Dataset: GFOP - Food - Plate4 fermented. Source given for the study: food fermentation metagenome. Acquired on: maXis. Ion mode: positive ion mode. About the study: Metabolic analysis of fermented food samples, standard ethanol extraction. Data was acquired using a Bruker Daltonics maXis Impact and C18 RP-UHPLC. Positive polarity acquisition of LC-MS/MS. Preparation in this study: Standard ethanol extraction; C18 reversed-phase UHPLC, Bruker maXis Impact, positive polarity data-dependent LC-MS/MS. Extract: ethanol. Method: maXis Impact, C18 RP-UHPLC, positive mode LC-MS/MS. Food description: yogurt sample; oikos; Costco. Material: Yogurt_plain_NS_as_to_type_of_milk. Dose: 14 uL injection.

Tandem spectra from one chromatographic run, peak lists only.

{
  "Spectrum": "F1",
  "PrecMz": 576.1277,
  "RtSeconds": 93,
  "x": [192.0343, 210.0457, 228.0559, 236.0231, 254.0328, 272.0434, 278.0367, 296.0425, 327.1013, 345.1158, 371.0908, 397.0723, 415.0830, 416.0854],
  "relInt": [14, 17, 25, 35, 100, 30, 10, 16, 22, 20, 12, 31, 66, 18]
}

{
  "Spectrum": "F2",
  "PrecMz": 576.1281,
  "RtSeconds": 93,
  "x": [192.0342, 210.0440, 228.0554, 236.0245, 254.0344, 272.0427, 278.0331, 296.0441, 327.1016, 345.1140, 371.0946, 397.0719, 398.0759, 415.0829],
  "relInt": [18, 29, 27, 44, 100, 30, 18, 31, 23, 30, 20, 39, 24, 100]
}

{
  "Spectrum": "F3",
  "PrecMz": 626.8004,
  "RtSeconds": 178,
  "x": [175.1205, 213.0883, 241.0815, 368.2266, 369.1441, 385.2557, 386.2601, 476.9962, 483.1849, 513.3177, 541.0049, 623.0315, 624.0317, 625.0330],
  "relInt": [20, 10, 11, 12, 19, 39, 16, 8, 11, 13, 9, 65, 100, 19]
}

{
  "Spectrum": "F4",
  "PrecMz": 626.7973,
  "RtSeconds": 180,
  "x": [385.2561, 541.0032, 542.0079, 559.0204, 560.0220, 623.0318, 624.0342, 625.0389],
  "relInt": [5, 8, 9, 5, 7, 37, 100, 10]
}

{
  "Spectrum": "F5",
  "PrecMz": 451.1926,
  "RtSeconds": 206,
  "x": [175.1469, 185.0341, 203.0506, 289.1393, 290.1419, 306.1581, 433.1891, 451.1931],
  "relInt": [2, 2, 1, 16, 2, 1, 2, 100]
}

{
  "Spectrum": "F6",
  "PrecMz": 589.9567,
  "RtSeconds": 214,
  "x": [136.0758, 137.0790, 227.1148, 244.1398, 250.1198, 257.1602, 258.1455, 275.1725, 278.1153, 292.1312, 386.2043, 407.2052, 563.2902, 566.2965],
  "relInt": [100, 10, 28, 17, 16, 11, 17, 12, 10, 11, 16, 18, 12, 16]
}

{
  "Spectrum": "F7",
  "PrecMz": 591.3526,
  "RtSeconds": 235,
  "x": [87.0426, 89.0596, 133.0837, 134.0884, 175.0972, 177.1101, 221.1385, 591.3438],
  "relInt": [9, 68, 100, 7, 5, 32, 5, 6]
}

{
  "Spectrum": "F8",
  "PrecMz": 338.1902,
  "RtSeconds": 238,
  "x": [89.0584, 133.0843, 161.0641, 174.0710, 181.0368, 183.0786, 196.0846, 207.0492, 227.1046, 233.0670, 251.0780, 277.0929, 315.1517, 321.1187],
  "relInt": [51, 76, 32, 55, 31, 30, 35, 79, 36, 43, 100, 94, 93, 39]
}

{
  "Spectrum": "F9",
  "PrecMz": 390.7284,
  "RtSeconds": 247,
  "x": [69.0340, 87.0454, 89.0578, 133.0871, 178.1193, 179.1209, 205.1279, 206.1315, 207.1333],
  "relInt": [6, 5, 7, 6, 18, 19, 82, 100, 6]
}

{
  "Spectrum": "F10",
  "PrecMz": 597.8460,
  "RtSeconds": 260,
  "x": [87.0433, 89.0582, 111.0418, 133.0836, 137.0571, 155.0683, 177.1097, 195.1208, 239.1440, 283.1700, 349.1747, 371.2191, 437.2263, 481.2513],
  "relInt": [16, 60, 13, 100, 11, 14, 56, 19, 10, 14, 11, 11, 17, 12]
}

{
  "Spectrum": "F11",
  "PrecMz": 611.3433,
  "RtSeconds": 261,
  "x": [87.0422, 89.0583, 111.0418, 131.0671, 133.0834, 137.0580, 155.0665, 177.1090, 199.0927, 243.1183, 287.1427, 437.2244, 608.3027, 608.8055],
  "relInt": [11, 52, 18, 10, 100, 10, 16, 28, 10, 12, 11, 9, 18, 10]
}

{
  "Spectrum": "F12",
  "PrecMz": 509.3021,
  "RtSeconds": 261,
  "x": [89.0585, 99.0421, 111.0416, 122.0624, 131.0678, 133.0835, 144.0759, 155.0673, 177.1077, 393.2004, 435.2128, 461.2743, 479.2336, 481.2536],
  "relInt": [53, 19, 11, 14, 12, 100, 19, 17, 40, 13, 12, 11, 14, 15]
}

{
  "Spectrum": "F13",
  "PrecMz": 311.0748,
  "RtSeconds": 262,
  "x": [92.0480, 108.0423, 127.0476, 141.0504, 154.0580, 155.0654, 156.0084, 156.0738, 157.0765, 173.0547, 218.0190, 230.0757, 245.0986, 311.0750],
  "relInt": [16, 33, 4, 4, 11, 9, 42, 100, 6, 8, 8, 5, 13, 22]
}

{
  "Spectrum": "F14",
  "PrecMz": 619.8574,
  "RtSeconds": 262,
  "x": [89.0586, 133.0833, 155.0681, 156.0091, 156.0758, 177.1095, 311.0750, 312.0793, 393.9624, 413.9670, 475.9825, 477.9802, 539.9954, 558.0055],
  "relInt": [17, 33, 8, 5, 7, 16, 100, 11, 7, 5, 6, 14, 37, 14]
}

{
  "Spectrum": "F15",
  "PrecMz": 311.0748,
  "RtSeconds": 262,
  "x": [92.0481, 108.0424, 127.0476, 141.0506, 154.0578, 155.0656, 156.0084, 156.0736, 157.0767, 173.0551, 218.0187, 230.0746, 245.0984, 311.0749],
  "relInt": [20, 36, 4, 4, 11, 8, 40, 100, 6, 8, 8, 5, 12, 19]
}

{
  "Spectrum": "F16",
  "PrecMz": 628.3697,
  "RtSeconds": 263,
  "x": [87.0423, 89.0581, 111.0412, 133.0832, 155.0669, 177.1086, 195.1186, 239.1442, 283.1681, 327.1960, 349.1775, 393.2019, 437.2282, 481.2513],
  "relInt": [12, 49, 13, 100, 14, 40, 12, 15, 13, 14, 14, 16, 24, 18]
}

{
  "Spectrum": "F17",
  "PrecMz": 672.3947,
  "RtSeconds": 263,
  "x": [89.0584, 133.0836, 155.0672, 177.1085, 239.1438, 283.1702, 287.1428, 305.1508, 331.1690, 349.1773, 393.2008, 437.2256, 481.2541, 525.2808],
  "relInt": [46, 100, 13, 36, 14, 13, 13, 10, 11, 15, 15, 16, 19, 11]
}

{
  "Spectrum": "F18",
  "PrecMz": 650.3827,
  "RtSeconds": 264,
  "x": [89.0582, 133.0836, 155.0671, 177.1086, 195.1192, 239.1438, 243.1182, 261.1258, 287.1435, 305.1508, 349.1767, 393.2013, 437.2274, 481.2513],
  "relInt": [58, 100, 12, 41, 12, 14, 12, 12, 13, 12, 16, 17, 25, 18]
}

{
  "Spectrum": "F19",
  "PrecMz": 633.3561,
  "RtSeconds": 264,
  "x": [87.0436, 89.0582, 111.0424, 133.0834, 134.0847, 137.0570, 155.0662, 177.1086, 195.1188, 199.0938, 239.1458, 243.1186, 287.1419, 630.8180],
  "relInt": [13, 56, 8, 100, 7, 9, 10, 34, 7, 7, 7, 9, 10, 7]
}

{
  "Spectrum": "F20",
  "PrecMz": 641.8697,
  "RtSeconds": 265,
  "x": [87.0431, 89.0578, 111.0411, 133.0834, 134.0871, 155.0670, 177.1086, 195.1196, 239.1447, 283.1685, 319.2203, 349.1752, 393.2003, 437.2307],
  "relInt": [12, 45, 9, 100, 11, 11, 32, 10, 10, 14, 18, 10, 11, 10]
}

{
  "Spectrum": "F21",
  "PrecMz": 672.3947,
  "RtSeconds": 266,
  "x": [87.0427, 89.0582, 111.0422, 133.0833, 155.0675, 177.1087, 239.1439, 283.1704, 287.1432, 305.1516, 349.1748, 393.2012, 437.2268, 481.2523],
  "relInt": [11, 48, 10, 100, 13, 38, 11, 10, 12, 11, 13, 14, 19, 15]
}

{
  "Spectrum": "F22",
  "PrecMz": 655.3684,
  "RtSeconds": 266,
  "x": [87.0424, 89.0584, 111.0417, 113.0577, 133.0833, 134.0865, 137.0578, 155.0678, 177.1084, 199.0924, 243.1174, 287.1425, 331.1688, 652.8306],
  "relInt": [14, 47, 12, 8, 100, 10, 10, 18, 32, 9, 10, 9, 8, 8]
}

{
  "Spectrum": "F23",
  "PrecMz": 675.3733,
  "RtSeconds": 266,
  "x": [87.0422, 89.0584, 133.0831, 155.0680, 177.1087, 239.1441, 283.1695, 287.1436, 305.1515, 349.1764, 393.2029, 437.2277, 481.2512, 525.2778],
  "relInt": [11, 42, 100, 12, 42, 12, 11, 11, 11, 13, 15, 20, 17, 13]
}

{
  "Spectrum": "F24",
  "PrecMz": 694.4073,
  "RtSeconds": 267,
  "x": [89.0582, 133.0831, 155.0667, 177.1085, 199.0926, 239.1438, 243.1183, 287.1425, 331.1688, 349.1774, 375.1933, 393.2022, 437.2268, 481.2526],
  "relInt": [40, 100, 15, 46, 10, 11, 11, 12, 10, 13, 10, 11, 13, 11]
}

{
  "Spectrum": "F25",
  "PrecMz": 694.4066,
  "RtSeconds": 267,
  "x": [87.0425, 89.0582, 133.0829, 155.0666, 177.1080, 239.1437, 243.1163, 283.1696, 287.1433, 305.1514, 349.1759, 393.2025, 437.2270, 481.2529],
  "relInt": [11, 45, 100, 12, 36, 10, 11, 10, 11, 10, 10, 12, 14, 13]
}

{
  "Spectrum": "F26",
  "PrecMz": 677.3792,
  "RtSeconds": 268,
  "x": [87.0434, 89.0581, 111.0408, 133.0828, 137.0570, 155.0678, 175.0935, 177.1085, 243.1184, 287.1432, 331.1669, 481.2534, 674.3398, 674.8427],
  "relInt": [11, 57, 11, 100, 10, 18, 9, 35, 9, 11, 10, 11, 16, 10]
}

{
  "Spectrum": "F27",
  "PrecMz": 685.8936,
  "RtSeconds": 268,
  "x": [87.0426, 89.0579, 131.0686, 133.0831, 137.0567, 155.0669, 177.1084, 239.1436, 243.1166, 283.1686, 287.1419, 327.1918, 331.1684, 437.2261],
  "relInt": [8, 44, 9, 100, 10, 11, 39, 9, 9, 9, 10, 8, 9, 9]
}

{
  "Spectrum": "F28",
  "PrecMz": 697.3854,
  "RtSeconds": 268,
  "x": [89.0581, 133.0830, 155.0669, 177.1086, 239.1441, 283.1681, 287.1430, 305.1503, 327.1939, 349.1754, 393.2018, 437.2259, 481.2520, 525.2770],
  "relInt": [43, 100, 11, 39, 12, 10, 10, 10, 11, 12, 15, 17, 19, 13]
}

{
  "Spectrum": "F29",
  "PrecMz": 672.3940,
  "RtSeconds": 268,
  "x": [87.0417, 89.0581, 111.0412, 113.0578, 133.0832, 137.0562, 155.0641, 177.1095, 199.0935, 221.1335, 243.1198, 287.1423, 415.2477, 481.2489],
  "relInt": [16, 44, 11, 10, 100, 10, 15, 41, 12, 11, 9, 12, 9, 10]
}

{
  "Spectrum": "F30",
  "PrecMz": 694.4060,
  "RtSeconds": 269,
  "x": [87.0425, 89.0578, 133.0829, 155.0677, 177.1086, 239.1431, 243.1174, 283.1689, 287.1435, 349.1756, 393.2034, 437.2256, 481.2533, 525.2767],
  "relInt": [13, 46, 100, 10, 42, 10, 11, 12, 9, 9, 11, 15, 17, 11]
}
